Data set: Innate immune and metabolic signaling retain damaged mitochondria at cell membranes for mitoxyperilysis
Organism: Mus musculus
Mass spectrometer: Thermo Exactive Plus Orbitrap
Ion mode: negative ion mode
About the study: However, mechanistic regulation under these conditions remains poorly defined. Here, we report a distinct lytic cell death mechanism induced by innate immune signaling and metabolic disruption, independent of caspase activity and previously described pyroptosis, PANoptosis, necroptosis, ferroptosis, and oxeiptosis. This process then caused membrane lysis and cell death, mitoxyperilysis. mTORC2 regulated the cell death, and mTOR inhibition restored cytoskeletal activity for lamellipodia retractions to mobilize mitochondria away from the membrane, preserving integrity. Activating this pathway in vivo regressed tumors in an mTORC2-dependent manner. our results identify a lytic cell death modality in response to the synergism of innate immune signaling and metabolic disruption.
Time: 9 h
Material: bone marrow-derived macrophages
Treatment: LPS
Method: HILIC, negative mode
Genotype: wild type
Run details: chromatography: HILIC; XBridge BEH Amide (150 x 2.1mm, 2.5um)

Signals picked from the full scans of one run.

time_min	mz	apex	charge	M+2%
10.96	734.5006	6.5e5	1	11
10.96	849.5545	4.0e5	1	-
10.96	544.3167	3.7e5	-	-
10.96	706.4689	3.5e5	1	11
10.96	434.2676	1.4e5	-	-
10.96	422.2675	1.2e5	-	-
10.96	506.3246	1.1e5	-	-
10.96	720.4843	8.9e4	1	-
10.96	748.5180	8.3e4	-	-
10.96	849.5884	7.5e4	-	-
10.96	804.5430	7.2e4	-	-
10.96	231.0774	5.4e4	-	-
10.96	245.1029	5.3e4	-	-
10.96	275.0351	4.1e4	-	-
11.00	807.5059	9.5e5	1	-
11.00	61.0176	7.7e5	-	-
11.00	821.5216	2.0e5	1	25
11.00	275.1034	1.4e5	-	-
11.00	805.4902	1.2e5	-	-
11.00	476.2781	1.1e5	-	-
11.00	571.2893	1.0e5	-	-
11.00	542.3011	7.5e4	-	-
11.00	720.3383	6.0e4	-	-
11.00	161.0819	5.3e4	-	-
11.00	205.1597	4.7e4	-	-
11.00	277.0069	4.4e4	-	-
11.00	213.1859	4.3e4	-	-
11.04	542.3374	3.5e5	-	-
11.04	134.0612	3.3e5	-	-
11.04	588.2606	2.4e5	-	-
11.04	309.0913	2.3e5	1	-
11.04	408.2520	1.5e5	-	-
11.04	492.3455	8.7e4	-	-
11.04	802.5636	6.8e4	-	-
11.04	163.0401	6.7e4	-	-
11.04	291.1018	6.4e4	-	-
11.04	201.0550	6.1e4	-	-
11.04	152.9958	3.9e4	-	-
11.04	327.0672	3.7e4	-	-
11.08	528.2855	4.8e5	1	-
